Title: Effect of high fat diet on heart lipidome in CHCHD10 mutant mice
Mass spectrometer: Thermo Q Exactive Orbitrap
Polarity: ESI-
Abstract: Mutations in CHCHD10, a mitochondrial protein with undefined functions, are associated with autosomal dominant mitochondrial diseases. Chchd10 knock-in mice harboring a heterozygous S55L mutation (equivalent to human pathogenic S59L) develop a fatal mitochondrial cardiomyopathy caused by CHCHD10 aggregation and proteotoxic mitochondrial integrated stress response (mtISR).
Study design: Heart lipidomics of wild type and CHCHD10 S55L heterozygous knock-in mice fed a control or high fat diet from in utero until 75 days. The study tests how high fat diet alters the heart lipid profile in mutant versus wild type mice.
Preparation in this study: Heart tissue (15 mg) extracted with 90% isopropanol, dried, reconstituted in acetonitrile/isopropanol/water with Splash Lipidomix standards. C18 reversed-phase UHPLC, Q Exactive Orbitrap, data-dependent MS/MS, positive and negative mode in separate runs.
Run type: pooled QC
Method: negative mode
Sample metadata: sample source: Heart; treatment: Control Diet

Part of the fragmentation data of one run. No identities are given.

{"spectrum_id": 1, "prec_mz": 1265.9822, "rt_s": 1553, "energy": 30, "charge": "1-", "peakList": {"632.0105": 100,"177.0484": 96,"505.1607": 96,"122.1405": 90,"99.8662": 84,"108.9094": 83,"168.8755": 77,"79.9726": 76,"74.9876": 73}}

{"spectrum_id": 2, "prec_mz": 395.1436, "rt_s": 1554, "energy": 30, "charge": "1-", "peakList": {"186.0770": 100,"142.0867": 5,"124.0762": 3,"168.0665": 3,"395.1433": 3,"280.9995": 2,"93.0227": 2,"85.8739": 2,"147.9304": 2,"76.9729": 2,"50.9040": 2}}

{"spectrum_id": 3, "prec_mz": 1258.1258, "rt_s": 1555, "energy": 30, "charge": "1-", "peakList": {"1074.9968": 100,"775.6399": 93,"397.7152": 86,"197.0860": 81,"307.9120": 80,"261.1221": 75,"72.9157": 72,"237.7277": 68}}

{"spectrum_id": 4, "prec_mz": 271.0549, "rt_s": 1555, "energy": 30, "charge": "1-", "peakList": {"61.9880": 100,"186.0770": 51,"271.0548": 13,"124.0765": 5,"168.0666": 4,"99.0087": 4,"142.0874": 3,"59.0135": 2,"99.0446": 1,"71.0136": 1,"181.0490": 1}}

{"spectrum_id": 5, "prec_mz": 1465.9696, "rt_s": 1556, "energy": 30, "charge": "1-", "peakList": {"492.8379": 100,"1121.8844": 97,"179.1977": 95,"166.9584": 89,"489.4323": 89,"135.0174": 88,"862.7453": 88,"119.9986": 82}}

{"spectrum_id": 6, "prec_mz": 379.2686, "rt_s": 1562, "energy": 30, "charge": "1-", "peakList": {"311.1689": 100,"333.2607": 19,"294.2049": 6,"215.3092": 6,"371.5869": 5,"115.7745": 5,"105.6663": 4,"54.8724": 4}}

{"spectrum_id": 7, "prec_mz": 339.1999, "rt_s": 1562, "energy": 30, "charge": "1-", "peakList": {"339.1995": 100,"183.0116": 9,"61.9881": 7,"186.0769": 1,"120.1483": 1,"80.8823": 1}}

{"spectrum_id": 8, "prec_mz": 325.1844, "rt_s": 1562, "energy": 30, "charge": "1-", "peakList": {"325.1842": 100,"183.0119": 8}}

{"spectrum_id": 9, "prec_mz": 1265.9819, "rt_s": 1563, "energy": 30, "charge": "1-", "peakList": {"648.5494": 100,"985.2796": 96,"263.0662": 90,"290.9365": 89,"1167.8636": 81,"227.2233": 76,"254.2691": 76,"251.2505": 72}}

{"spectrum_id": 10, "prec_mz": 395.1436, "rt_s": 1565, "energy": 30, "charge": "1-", "peakList": {"186.0769": 100,"124.0763": 8,"142.0872": 4,"280.9989": 4,"395.1409": 3,"311.1706": 3,"168.0667": 3,"289.1872": 2,"225.1767": 2,"150.0007": 2,"76.9755": 2,"76.9711": 2,"61.9881": 2}}

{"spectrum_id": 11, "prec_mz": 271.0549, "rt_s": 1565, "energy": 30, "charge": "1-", "peakList": {"61.9880": 100,"186.0770": 47,"271.0544": 12,"142.0872": 6,"124.0768": 2,"171.0296": 2,"99.0089": 2,"253.0434": 1,"257.2682": 1}}

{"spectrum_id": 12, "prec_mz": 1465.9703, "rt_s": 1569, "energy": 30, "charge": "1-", "peakList": {"471.3447": 100,"100.2866": 88,"337.4897": 81,"167.6566": 79,"155.3065": 78,"344.7908": 77,"155.4338": 74,"148.8669": 72,"76.2488": 67,"79.4710": 65}}

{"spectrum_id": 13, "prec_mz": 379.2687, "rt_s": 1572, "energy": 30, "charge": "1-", "peakList": {"311.1684": 100,"333.2631": 27,"76.9719": 5,"141.5110": 5,"64.0979": 5,"198.4802": 5,"53.1183": 4}}

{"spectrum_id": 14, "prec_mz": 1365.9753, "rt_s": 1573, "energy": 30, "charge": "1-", "peakList": {"91.8072": 100,"152.5009": 48,"113.9854": 47,"223.6089": 45,"117.4246": 44,"154.2174": 42,"57.8451": 40,"71.9244": 40,"59.5659": 37,"66.4539": 36}}

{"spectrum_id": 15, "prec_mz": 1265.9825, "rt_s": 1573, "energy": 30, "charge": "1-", "peakList": {"1103.7766": 100,"1170.1002": 80,"271.1249": 68,"85.9551": 63}}

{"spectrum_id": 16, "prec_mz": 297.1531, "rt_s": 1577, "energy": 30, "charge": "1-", "peakList": {"297.1530": 100,"183.0119": 8,"189.2353": 1,"112.0736": 1,"61.9710": 1}}

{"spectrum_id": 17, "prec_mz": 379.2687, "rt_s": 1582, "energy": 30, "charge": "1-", "peakList": {"311.1685": 100,"333.2628": 27,"244.0852": 5,"70.9227": 5}}

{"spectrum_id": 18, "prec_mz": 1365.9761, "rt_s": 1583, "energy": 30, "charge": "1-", "peakList": {"560.2482": 100,"716.6541": 89,"304.2557": 88,"207.0699": 85,"353.9792": 78,"110.8503": 73,"93.0698": 68}}

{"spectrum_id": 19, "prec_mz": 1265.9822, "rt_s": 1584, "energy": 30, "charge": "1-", "peakList": {"961.5182": 100,"676.5728": 89,"393.7837": 82,"83.9702": 74}}

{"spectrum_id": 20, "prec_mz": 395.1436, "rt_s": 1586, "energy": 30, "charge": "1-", "peakList": {"186.0770": 100,"142.0871": 11,"168.0664": 5,"395.1437": 4,"208.0596": 3,"281.0013": 3,"343.9360": 2,"187.1132": 2,"308.3847": 2,"246.1993": 2,"124.0768": 2,"137.9179": 2,"61.9877": 2}}

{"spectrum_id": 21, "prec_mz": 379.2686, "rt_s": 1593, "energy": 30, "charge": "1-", "peakList": {"311.1678": 100,"333.2631": 11,"110.0769": 5,"59.9519": 5,"113.1456": 5}}

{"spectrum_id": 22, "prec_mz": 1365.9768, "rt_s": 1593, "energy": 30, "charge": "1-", "peakList": {"1009.5787": 100,"557.0653": 96,"687.1943": 95,"283.7037": 80,"97.0725": 77}}

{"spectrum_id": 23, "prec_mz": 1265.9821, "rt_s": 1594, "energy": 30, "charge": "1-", "peakList": {"1107.8550": 100,"336.8740": 88,"1152.9379": 86,"355.0531": 85,"219.7599": 81,"290.1801": 73,"376.2151": 72,"221.2372": 70,"210.0873": 69,"170.1397": 67}}

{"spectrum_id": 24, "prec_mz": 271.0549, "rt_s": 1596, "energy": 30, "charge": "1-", "peakList": {"61.9880": 100,"186.0771": 49,"271.0552": 9,"142.0870": 5,"168.0662": 4,"124.0767": 4,"253.0427": 2,"99.0086": 2,"255.9539": 1,"232.1839": 1,"76.9554": 1,"266.8482": 1}}

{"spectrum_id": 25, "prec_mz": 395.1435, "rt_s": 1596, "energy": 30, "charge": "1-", "peakList": {"186.0771": 100,"142.0872": 9,"280.9998": 7,"168.0672": 4,"395.1441": 4,"124.0770": 4,"323.6783": 2,"137.9547": 2,"180.9952": 2}}

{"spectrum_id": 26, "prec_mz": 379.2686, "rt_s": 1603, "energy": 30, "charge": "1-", "peakList": {"311.1694": 100,"333.2639": 28,"264.6696": 7,"96.7491": 6,"97.2011": 6,"85.5639": 6,"87.8769": 5,"59.2743": 5}}

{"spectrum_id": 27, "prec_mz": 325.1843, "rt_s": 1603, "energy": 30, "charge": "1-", "peakList": {"325.1841": 100,"183.0118": 7}}

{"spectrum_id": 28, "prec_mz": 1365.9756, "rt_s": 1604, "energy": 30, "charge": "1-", "peakList": {"437.7475": 100,"1075.4331": 87,"532.0491": 84,"772.1366": 78,"249.9119": 77,"649.6182": 70,"131.0253": 63}}

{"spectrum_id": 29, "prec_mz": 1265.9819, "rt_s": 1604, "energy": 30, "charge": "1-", "peakList": {"762.3396": 100,"229.0240": 93,"545.0078": 92,"61.0615": 70,"62.8968": 68}}

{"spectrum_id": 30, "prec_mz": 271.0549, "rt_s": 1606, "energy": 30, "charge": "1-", "peakList": {"61.9880": 100,"186.0771": 47,"271.0550": 10,"124.0768": 6,"142.0872": 4,"168.0664": 2,"253.0429": 2,"99.0086": 1,"225.2604": 1}}

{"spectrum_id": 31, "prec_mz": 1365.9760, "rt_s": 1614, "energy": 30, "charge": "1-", "peakList": {"804.4313": 100,"307.8303": 97,"276.3322": 95,"75.1064": 85,"59.0452": 84,"113.1010": 77,"51.0203": 67}}

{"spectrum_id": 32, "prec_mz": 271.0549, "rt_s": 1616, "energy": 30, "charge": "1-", "peakList": {"61.9880": 100,"186.0770": 44,"271.0550": 8,"142.0868": 4,"168.0661": 2,"124.0768": 2,"171.0308": 1,"99.0091": 1,"117.8863": 1,"233.2275": 1,"201.0987": 1,"112.9884": 1}}

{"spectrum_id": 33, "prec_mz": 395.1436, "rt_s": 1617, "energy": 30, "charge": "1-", "peakList": {"186.0770": 100,"142.0873": 10,"168.0674": 5,"124.0768": 4,"395.1431": 3,"280.9990": 3,"161.0495": 2,"307.8165": 2}}

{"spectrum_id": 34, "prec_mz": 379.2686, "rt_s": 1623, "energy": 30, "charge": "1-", "peakList": {"311.1682": 100,"333.2640": 12,"174.9555": 7,"231.1879": 5,"176.1715": 5,"188.9076": 5}}

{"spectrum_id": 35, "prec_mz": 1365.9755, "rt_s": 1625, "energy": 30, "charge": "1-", "peakList": {"1335.0355": 100,"894.3214": 95,"551.7132": 95,"1122.2031": 94,"392.0100": 90,"197.1379": 82}}

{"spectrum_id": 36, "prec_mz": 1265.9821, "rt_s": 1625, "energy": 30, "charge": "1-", "peakList": {"452.4027": 100,"382.8456": 85,"106.1032": 77,"162.8146": 73,"54.9908": 61}}

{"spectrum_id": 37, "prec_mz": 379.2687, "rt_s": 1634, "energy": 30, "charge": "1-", "peakList": {"311.1690": 100,"333.2629": 28,"191.9291": 7,"186.0772": 6,"317.3138": 6,"174.9555": 6,"64.8901": 5,"129.0536": 5,"82.0338": 5}}

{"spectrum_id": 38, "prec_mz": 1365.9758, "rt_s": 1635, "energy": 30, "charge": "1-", "peakList": {"1026.4106": 100,"106.0361": 91,"484.2577": 90,"487.2921": 89,"560.6227": 88,"161.1253": 87,"333.3303": 77,"103.1028": 73}}

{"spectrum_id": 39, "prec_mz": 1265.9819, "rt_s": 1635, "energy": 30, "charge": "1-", "peakList": {"518.8441": 100,"546.8442": 94,"539.3939": 89,"998.1671": 87,"221.1344": 78,"540.7722": 77,"132.1232": 73,"145.8675": 71,"156.0820": 70,"156.8582": 69,"148.8215": 69}}

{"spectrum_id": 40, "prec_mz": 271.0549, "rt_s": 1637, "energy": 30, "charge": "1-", "peakList": {"61.9880": 100,"186.0769": 48,"271.0548": 9,"142.0872": 6,"124.0767": 2,"168.0657": 2,"169.8744": 1,"246.8668": 1,"166.9481": 1}}

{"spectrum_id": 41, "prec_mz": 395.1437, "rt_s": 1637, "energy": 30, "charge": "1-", "peakList": {"186.0770": 100,"280.9978": 15,"142.0870": 10,"168.0664": 4,"237.0085": 4,"395.1430": 4,"253.0063": 3,"285.0740": 2,"180.7850": 2,"298.7356": 2,"324.1168": 2,"124.0762": 2,"115.9471": 2}}

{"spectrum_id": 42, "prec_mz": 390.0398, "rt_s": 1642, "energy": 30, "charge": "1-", "peakList": {"186.0771": 100,"112.9855": 28,"254.0658": 23,"208.0597": 8,"142.0870": 3,"276.0472": 3,"168.0662": 2,"83.0608": 2,"64.9328": 2,"124.0766": 2,"153.1458": 2,"192.9131": 2,"143.8601": 2,"60.9001": 1}}

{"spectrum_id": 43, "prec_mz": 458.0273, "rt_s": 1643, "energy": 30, "peakList": {"112.9855": 100,"186.0771": 84,"254.0649": 30,"276.0470": 14,"208.0597": 13,"180.9734": 7,"344.0350": 6,"277.3337": 4,"439.9584": 4,"68.9444": 3,"89.8660": 3,"162.9999": 3,"100.9673": 3,"71.0098": 3}}

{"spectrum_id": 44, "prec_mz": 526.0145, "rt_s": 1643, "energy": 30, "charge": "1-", "peakList": {"112.9855": 100,"186.0764": 44,"254.0634": 27,"180.9726": 9,"276.0464": 8,"208.0594": 7,"310.9841": 4,"128.0049": 3}}

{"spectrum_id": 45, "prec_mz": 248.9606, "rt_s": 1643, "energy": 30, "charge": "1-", "peakList": {"112.9855": 100,"208.1153": 1}}

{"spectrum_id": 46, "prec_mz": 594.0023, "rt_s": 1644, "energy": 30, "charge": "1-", "peakList": {"112.9855": 100,"254.0649": 22,"276.0456": 21,"248.9603": 16,"180.9734": 14,"186.0773": 14,"208.0579": 6,"344.0317": 5,"323.7099": 4,"305.9398": 4,"67.0237": 3}}

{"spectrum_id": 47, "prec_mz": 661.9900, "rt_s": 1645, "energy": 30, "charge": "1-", "peakList": {"112.9857": 100,"248.9625": 9,"344.0317": 8,"276.0472": 8,"254.0658": 8,"186.0767": 8,"180.9734": 7,"165.8176": 6,"397.7340": 6,"208.0600": 6,"620.0225": 6,"140.1801": 5,"149.0081": 5,"79.9130": 5,"114.1335": 5,"80.9458": 5,"63.9393": 5}}

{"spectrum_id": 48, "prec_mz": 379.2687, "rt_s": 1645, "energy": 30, "peakList": {"174.9559": 100,"311.1673": 29,"146.9612": 12,"333.2099": 8,"366.8234": 7,"161.1340": 7,"95.0419": 6}}

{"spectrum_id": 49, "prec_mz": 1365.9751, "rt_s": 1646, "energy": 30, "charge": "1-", "peakList": {"1148.7253": 100,"583.5693": 92,"234.2080": 75,"352.8896": 72,"77.8932": 65,"59.9575": 62}}

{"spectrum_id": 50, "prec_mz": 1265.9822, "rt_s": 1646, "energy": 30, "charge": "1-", "peakList": {"523.2949": 100,"539.0238": 99,"909.4203": 99,"246.1071": 90,"74.0969": 75}}

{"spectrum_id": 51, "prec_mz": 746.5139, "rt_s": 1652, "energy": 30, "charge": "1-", "peakList": {"91.8060": 100,"254.9160": 72,"187.9384": 57,"381.6369": 52,"436.2883": 51,"222.5945": 51,"92.6937": 49,"172.5425": 46,"137.2732": 41,"189.3248": 41,"52.3461": 39,"85.5625": 38}}
